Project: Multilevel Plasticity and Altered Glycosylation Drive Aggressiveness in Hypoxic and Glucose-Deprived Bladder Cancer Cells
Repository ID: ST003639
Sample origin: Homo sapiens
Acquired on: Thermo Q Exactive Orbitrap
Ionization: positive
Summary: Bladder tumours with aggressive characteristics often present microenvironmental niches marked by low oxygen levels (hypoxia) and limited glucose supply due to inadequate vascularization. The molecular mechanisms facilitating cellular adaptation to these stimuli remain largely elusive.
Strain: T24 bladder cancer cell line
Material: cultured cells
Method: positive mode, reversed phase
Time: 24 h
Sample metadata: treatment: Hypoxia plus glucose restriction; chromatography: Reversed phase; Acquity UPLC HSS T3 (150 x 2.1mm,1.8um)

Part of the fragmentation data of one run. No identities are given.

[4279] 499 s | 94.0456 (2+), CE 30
53.0395|0.011
58.9986|0.021
59.5219|0.083
62.0246|0.158
68.5272|0.011
71.0299|1.000
71.5303|0.125
72.0286|0.047
80.0351|0.103
82.0144|0.048
82.5379|0.028
100.0247|0.045

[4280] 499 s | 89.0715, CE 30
72.0452|1.000
89.0716|0.066

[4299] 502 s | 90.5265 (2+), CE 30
55.0899|0.036
56.9657|1.000
65.0395|0.048
67.5107|0.090
72.0455|0.033
72.0816|0.406
73.0486|0.439
76.5161|0.037
79.0187|0.049
103.8785|0.038
113.6312|0.053
118.1363|0.039
123.1468|0.046
128.1556|0.043
133.9415|0.038
164.8675|0.042
164.9506|0.055
168.8571|0.037

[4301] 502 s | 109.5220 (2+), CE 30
65.9931|0.061
67.0551|0.036
71.9410|0.160
72.9380|0.037
74.9984|0.248
77.5011|0.275
77.9994|0.090
84.0038|0.017
86.0071|0.052
86.5063|1.000
87.0045|0.441
95.5117|0.039
98.0143|0.058
98.5128|0.017
112.9672|0.798
113.9640|0.374
130.9775|0.090
131.9745|0.107

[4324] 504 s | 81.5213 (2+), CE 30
50.5498|0.096
55.3979|0.101
56.9656|0.832
60.0014|0.107
61.9825|0.109
63.0074|0.156
64.3789|0.093
65.9943|0.764
67.4835|0.105
79.0550|1.000

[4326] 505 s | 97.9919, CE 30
56.9657|1.000
57.0457|0.068
71.9412|0.093
74.9985|0.209
87.0045|0.047

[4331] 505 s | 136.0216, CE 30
109.0108|0.016
136.0217|1.000

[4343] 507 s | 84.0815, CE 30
53.0030|0.627
56.9654|0.499
72.0287|0.753
84.0816|1.000

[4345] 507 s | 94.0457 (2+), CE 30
50.5167|0.029
53.0395|0.011
58.9987|0.013
59.5220|0.098
62.0247|0.134
68.5271|0.012
71.0299|1.000
71.5304|0.145
72.0287|0.040
80.0351|0.114
80.5357|0.014
82.0145|0.063
82.5378|0.043
100.0248|0.047
164.9568|0.010

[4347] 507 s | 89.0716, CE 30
72.0452|1.000
89.0717|0.091

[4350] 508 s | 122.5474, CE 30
56.9657|0.406
61.0082|0.050
70.0134|0.347
79.0186|1.000
79.0550|0.015
82.0144|0.019
88.0238|0.304
97.0291|0.012
100.0248|0.020
107.0734|0.024

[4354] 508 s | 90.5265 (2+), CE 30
55.1050|0.034
56.9657|1.000
61.0680|0.032
62.6784|0.033
65.0396|0.039
68.6712|0.033
72.0449|0.036
72.0816|0.338
72.8471|0.034
73.0486|0.317
74.0494|0.037
76.0070|0.039
76.5161|0.039
118.4296|0.036
164.9526|0.051
